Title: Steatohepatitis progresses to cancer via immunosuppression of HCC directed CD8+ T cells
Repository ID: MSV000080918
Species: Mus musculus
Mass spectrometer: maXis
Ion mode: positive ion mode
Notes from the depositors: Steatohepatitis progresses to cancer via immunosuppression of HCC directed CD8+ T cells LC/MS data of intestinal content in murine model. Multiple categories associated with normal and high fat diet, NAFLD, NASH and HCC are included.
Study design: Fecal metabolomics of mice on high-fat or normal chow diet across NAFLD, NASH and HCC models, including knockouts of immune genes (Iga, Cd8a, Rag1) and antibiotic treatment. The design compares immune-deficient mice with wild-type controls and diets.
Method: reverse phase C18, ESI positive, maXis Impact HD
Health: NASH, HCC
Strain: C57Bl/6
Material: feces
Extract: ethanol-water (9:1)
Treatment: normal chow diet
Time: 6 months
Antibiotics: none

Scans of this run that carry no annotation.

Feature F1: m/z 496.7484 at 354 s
Product m/z, INTENSITY
170.9985, 115
277.0248, 64
305.0233, 78
323.0287, 65
451.0756, 151
476.2395, 157
485.2416, 999
485.7412, 532
486.2444, 131
496.7505, 71

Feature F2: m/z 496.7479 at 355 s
Product m/z, INTENSITY
128.0678, 45
170.9951, 45
249.0278, 80
305.0164, 84
451.0776, 134
476.2422, 95
485.2391, 999
485.7408, 653
486.2387, 133
486.7506, 53

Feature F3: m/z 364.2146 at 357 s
Product m/z, INTENSITY
158.9962, 493
170.9998, 160
177.0070, 186
203.1196, 173
231.1148, 156
323.1804, 195
332.2026, 246
342.2047, 173
352.7065, 999
353.2082, 925

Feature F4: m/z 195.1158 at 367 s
Product m/z, INTENSITY
111.0844, 281
134.0169, 291
135.0434, 999
140.9929, 260
155.1070, 218
167.0028, 260
176.0285, 135
177.0462, 323
185.0845, 239
192.1286, 250

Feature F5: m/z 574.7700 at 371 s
Product m/z, INTENSITY
127.0388, 92
261.0287, 83
279.0400, 106
425.0943, 72
481.0874, 406
482.0940, 78
554.2545, 142
563.2634, 999
563.7657, 626
564.2667, 166

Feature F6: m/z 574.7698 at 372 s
Product m/z, INTENSITY
127.0390, 116
279.0379, 205
425.0996, 99
481.0871, 305
482.0877, 88
554.2650, 120
563.2621, 999
563.7636, 584
564.2691, 141
564.7653, 67

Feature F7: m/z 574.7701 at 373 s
Product m/z, INTENSITY
127.0387, 102
175.1456, 52
261.0229, 54
279.0402, 153
425.0973, 71
481.0872, 347
554.2579, 93
563.2625, 999
563.7643, 570
564.2625, 131

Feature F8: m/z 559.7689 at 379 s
Product m/z, INTENSITY
127.0385, 125
182.9987, 95
249.0258, 76
451.0751, 150
452.0817, 100
539.2483, 131
539.7552, 86
548.2556, 999
548.7609, 495
549.2676, 79

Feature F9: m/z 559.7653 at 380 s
Product m/z, INTENSITY
127.0397, 79
249.0285, 68
305.0213, 75
451.0817, 244
539.2499, 135
548.2579, 999
548.7580, 527
549.2593, 201
550.2567, 77
550.7648, 88

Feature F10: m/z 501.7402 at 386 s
Product m/z, INTENSITY
175.1503, 98
201.1642, 93
279.0409, 105
335.0314, 187
481.2355, 162
490.2343, 999
490.7397, 366
491.2343, 391
492.2400, 89
499.3451, 120

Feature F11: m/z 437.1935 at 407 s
Product m/z, INTENSITY
81.0697, 43
95.0844, 75
203.1821, 67
205.1972, 55
243.2337, 41
299.2590, 999
300.2597, 69
413.0261, 83
437.1934, 484

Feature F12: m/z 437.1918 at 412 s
Product m/z, INTENSITY
205.1949, 52
216.0645, 50
299.2581, 999
300.2601, 115
422.2670, 98
437.1935, 515

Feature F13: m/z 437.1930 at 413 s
Product m/z, INTENSITY
268.2600, 78
299.2580, 999
300.2627, 100
379.2281, 40
422.2676, 173
437.1921, 193

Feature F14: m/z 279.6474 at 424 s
Product m/z, INTENSITY
83.0530, 253
124.9993, 320
136.9341, 353
147.1159, 286
153.0952, 280
154.9417, 393
184.0730, 999
216.9758, 300
240.0971, 946
269.9858, 286

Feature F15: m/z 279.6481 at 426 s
Product m/z, INTENSITY
86.0953, 390
117.0291, 270
125.0001, 616
131.0037, 278
154.9367, 774
167.0427, 315
184.0798, 503
228.9757, 293
240.1000, 999
267.1151, 248

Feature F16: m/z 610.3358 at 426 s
Product m/z, INTENSITY
122.0598, 244
140.0697, 284
280.1464, 248
337.2719, 999
338.2802, 567
542.3247, 176
556.2994, 404
557.2977, 280
608.3667, 236
610.3380, 991

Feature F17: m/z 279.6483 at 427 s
Product m/z, INTENSITY
118.9203, 370
125.0000, 240
154.9418, 315
172.9568, 233
184.0670, 479
210.9708, 342
228.9769, 212
240.0958, 999
241.1030, 226
257.1326, 205

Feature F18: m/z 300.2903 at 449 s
Product m/z, INTENSITY
81.0723, 150
149.1366, 283
161.0333, 146
231.0114, 119
257.1604, 221
270.2869, 310
272.1564, 159
282.2788, 287
283.2840, 230
300.2934, 999

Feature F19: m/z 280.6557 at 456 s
Product m/z, INTENSITY
95.0851, 379
118.9193, 268
136.9290, 509
170.9142, 287
172.9516, 324
184.0738, 999
240.1028, 527
256.9715, 314
269.1289, 342
273.1455, 287

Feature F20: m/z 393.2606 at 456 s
Product m/z, INTENSITY
81.0651, 74
113.1347, 74
121.1093, 93
135.1133, 79
137.1324, 76
184.0746, 98
203.1791, 93
273.2507, 89
327.1614, 84
393.2607, 999

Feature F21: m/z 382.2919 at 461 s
Product m/z, INTENSITY
97.0984, 38
136.0795, 51
215.0995, 37
319.1953, 34
337.2077, 92
338.1465, 30
338.2056, 41
355.2207, 105
356.2127, 52
382.2927, 999

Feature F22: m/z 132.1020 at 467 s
Product m/z, INTENSITY
86.0964, 999
113.9623, 288
120.0278, 144
132.1037, 819

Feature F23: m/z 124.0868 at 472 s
Product m/z, INTENSITY
123.0588, 62
123.0909, 66
123.1160, 97
124.0383, 626
124.0863, 999
124.1132, 104

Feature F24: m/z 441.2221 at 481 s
Product m/z, INTENSITY
81.0702, 171
95.0879, 205
258.9076, 157
266.2831, 205
292.0357, 143
421.3880, 157
425.7948, 176
439.2789, 171
439.3553, 252
441.2182, 999

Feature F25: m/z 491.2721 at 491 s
Product m/z, INTENSITY
162.9471, 93
184.0446, 87
222.1270, 87
222.9974, 93
292.3635, 98
349.2315, 84
353.2984, 177
417.2381, 93
426.7432, 95
491.2742, 999

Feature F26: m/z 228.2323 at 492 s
Product m/z, INTENSITY
115.0535, 110
158.0143, 105
180.0168, 151
195.1205, 171
204.1435, 146
212.1222, 95
228.2343, 999

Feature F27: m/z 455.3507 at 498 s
Product m/z, INTENSITY
121.1046, 275
187.1496, 287
189.1678, 200
261.1823, 192
289.2205, 189
337.2126, 192
437.3493, 403
438.3451, 189
453.2861, 211
455.3496, 999

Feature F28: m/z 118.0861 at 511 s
Product m/z, INTENSITY
107.5291, 90
118.0855, 999

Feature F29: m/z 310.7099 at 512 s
Product m/z, INTENSITY
231.1592, 300
240.1639, 388
249.1671, 175
258.1735, 107
287.6964, 125
299.2017, 999
299.7025, 259
300.6989, 94
308.7044, 97
309.1324, 110

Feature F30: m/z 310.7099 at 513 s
Product m/z, INTENSITY
149.1368, 114
240.1660, 293
249.1686, 149
278.6924, 103
292.2576, 238
296.6990, 174
299.2001, 999
299.7022, 421
300.2033, 128
308.2096, 244

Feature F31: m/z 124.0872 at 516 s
Product m/z, INTENSITY
83.0575, 108
84.9606, 132
91.0278, 124
122.0204, 101
124.0875, 999

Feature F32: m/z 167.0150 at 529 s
Product m/z, INTENSITY
81.0437, 130
84.9583, 336
110.0183, 156
120.9860, 236
124.9568, 181
125.9870, 999
138.1025, 130
143.0445, 196
143.9950, 552
150.0601, 130

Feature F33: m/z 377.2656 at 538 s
Product m/z, INTENSITY
138.0265, 221
145.1015, 234
175.1527, 241
223.0557, 248
296.1817, 214
319.2017, 475
338.2016, 524
374.7614, 999
375.2567, 420
375.7596, 379

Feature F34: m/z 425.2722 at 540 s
Product m/z, INTENSITY
117.0273, 130
126.0314, 479
131.0010, 117
243.1419, 110
248.1409, 254
337.2066, 227
374.2544, 492
374.7617, 240
423.3087, 154
425.2661, 999

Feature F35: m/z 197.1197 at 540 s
Product m/z, INTENSITY
97.0653, 73
119.0888, 73
123.1160, 126
130.9998, 397
135.0997, 80
149.0123, 999
153.0066, 73
167.0221, 278
185.0331, 106
197.1236, 113

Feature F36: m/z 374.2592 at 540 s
Product m/z, INTENSITY
95.0847, 128
149.0139, 136
167.0219, 240
263.2413, 66
319.1903, 75
337.2028, 434
349.1647, 68
352.6875, 75
355.2172, 72
374.2589, 999

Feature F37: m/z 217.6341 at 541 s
Product m/z, INTENSITY
81.0694, 272
95.0850, 233
123.1197, 124
131.0015, 410
149.0109, 999
167.0215, 414
190.0422, 142
197.1222, 643
206.1237, 872
215.1328, 149

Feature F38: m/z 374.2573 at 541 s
Product m/z, INTENSITY
102.0962, 90
123.1172, 155
149.0119, 106
167.0235, 139
197.1211, 136
250.9389, 79
333.2050, 76
337.2055, 520
355.1770, 99
374.2541, 999

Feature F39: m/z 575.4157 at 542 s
Product m/z, INTENSITY
325.0899, 42
337.2088, 48
401.1448, 40
424.7542, 41
434.2181, 57
475.1412, 44
535.2661, 354
536.2728, 74
541.6539, 41
575.4130, 999

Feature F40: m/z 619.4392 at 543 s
Product m/z, INTENSITY
233.1557, 59
337.2018, 72
364.2397, 74
413.2076, 92
421.2338, 104
440.7467, 71
442.2541, 67
443.3437, 67
579.8687, 67
619.4451, 999

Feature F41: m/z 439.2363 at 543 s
Product m/z, INTENSITY
173.1160, 165
319.1982, 203
320.1833, 154
337.2031, 999
393.2366, 492
402.3519, 233
418.7399, 195
419.2592, 161
419.3539, 161
439.2364, 214

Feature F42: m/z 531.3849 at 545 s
Product m/z, INTENSITY
319.1926, 55
337.1634, 43
337.2025, 158
355.2489, 71
362.9624, 43
401.7167, 45
429.2104, 66
432.2225, 43
528.3505, 50
531.3896, 999

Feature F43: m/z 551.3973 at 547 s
Product m/z, INTENSITY
149.0105, 120
197.1205, 69
206.1253, 104
243.1430, 66
319.1911, 181
337.2053, 258
338.2078, 83
374.2581, 999
374.7607, 495
551.3901, 134

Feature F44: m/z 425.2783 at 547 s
Product m/z, INTENSITY
91.0600, 149
117.0278, 180
126.0296, 313
190.0360, 193
206.1207, 149
217.0871, 139
248.1429, 999
337.2116, 335
374.2544, 708
374.7606, 354

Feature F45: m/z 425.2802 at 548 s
Product m/z, INTENSITY
121.1048, 194
126.0316, 277
130.9989, 166
190.0420, 205
208.0507, 196
248.1410, 999
337.2040, 329
374.2594, 667
374.7656, 346
425.2762, 338

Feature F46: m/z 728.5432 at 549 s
Product m/z, INTENSITY
319.1949, 69
337.2018, 161
374.2596, 999
374.7691, 233
375.2701, 89
377.2638, 467
393.2397, 88
551.3932, 289
551.9045, 367
552.9008, 72

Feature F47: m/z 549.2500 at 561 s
Product m/z, INTENSITY
313.2614, 51
420.2274, 55
421.2339, 62
421.2433, 72
433.2042, 95
434.2008, 59
493.2559, 54
521.2580, 205
536.9893, 53
549.2476, 999

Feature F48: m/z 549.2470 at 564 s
Product m/z, INTENSITY
131.0753, 70
184.0687, 76
405.3472, 119
420.2368, 115
433.2094, 89
448.2400, 72
506.2530, 76
521.2575, 230
528.5016, 74
549.2507, 999

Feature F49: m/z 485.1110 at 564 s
Product m/z, INTENSITY
173.1263, 118
318.1167, 118
433.7506, 126
439.2954, 130
465.4025, 130
482.4059, 229
483.3585, 158
483.4066, 158
483.4233, 170
485.1115, 999

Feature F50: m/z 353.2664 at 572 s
Product m/z, INTENSITY
95.0860, 41
223.0457, 45
310.1161, 41
331.2978, 56
332.2200, 42
350.7586, 55
351.2049, 76
351.2681, 121
351.2968, 81
353.2670, 999

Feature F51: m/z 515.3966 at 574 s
Product m/z, INTENSITY
131.0009, 84
149.0160, 91
223.0507, 107
231.1441, 151
313.2064, 86
331.2136, 265
350.2586, 999
350.7610, 340
387.2473, 58
515.3971, 264

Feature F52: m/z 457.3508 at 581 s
Product m/z, INTENSITY
149.0609, 62
164.9877, 66
282.1510, 57
283.6924, 62
295.2061, 92
309.1325, 59
310.8972, 70
331.2125, 68
413.2354, 70
457.3510, 999

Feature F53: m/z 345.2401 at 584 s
Product m/z, INTENSITY
83.0937, 137
173.0504, 109
193.1288, 113
219.1819, 157
266.2851, 105
273.1426, 121
321.2306, 121
339.2195, 105
343.1915, 528
345.2381, 999

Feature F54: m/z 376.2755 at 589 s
Product m/z, INTENSITY
135.1174, 604
143.0832, 373
223.0477, 406
244.1580, 318
316.1643, 351
337.1683, 692
337.2041, 461
339.2138, 999
353.1954, 384
357.2353, 812

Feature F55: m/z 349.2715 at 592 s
Product m/z, INTENSITY
151.0947, 110
172.0893, 117
175.1052, 73
193.0127, 80
203.0787, 80
240.2362, 100
292.1693, 123
294.1674, 90
321.2289, 73
349.2673, 999

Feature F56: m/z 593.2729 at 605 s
Product m/z, INTENSITY
445.1970, 48
447.2365, 56
487.2494, 59
519.2351, 41
533.2553, 167
534.2611, 60
591.2616, 155
591.4050, 87
591.4615, 387
593.2748, 999

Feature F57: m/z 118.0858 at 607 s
Product m/z, INTENSITY
86.9462, 101
118.0887, 999

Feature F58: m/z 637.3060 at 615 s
Product m/z, INTENSITY
147.1170, 71
239.0482, 33
337.0231, 120
338.0267, 22
393.0866, 110
469.1103, 22
525.1837, 130
581.2411, 463
582.2458, 122
637.3043, 999

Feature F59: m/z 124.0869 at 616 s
Product m/z, INTENSITY
80.0501, 37
124.0860, 999

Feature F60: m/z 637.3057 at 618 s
Product m/z, INTENSITY
337.0247, 122
337.2318, 69
393.0867, 151
525.1799, 75
581.2448, 295
582.2448, 111
635.4833, 999
637.3011, 536
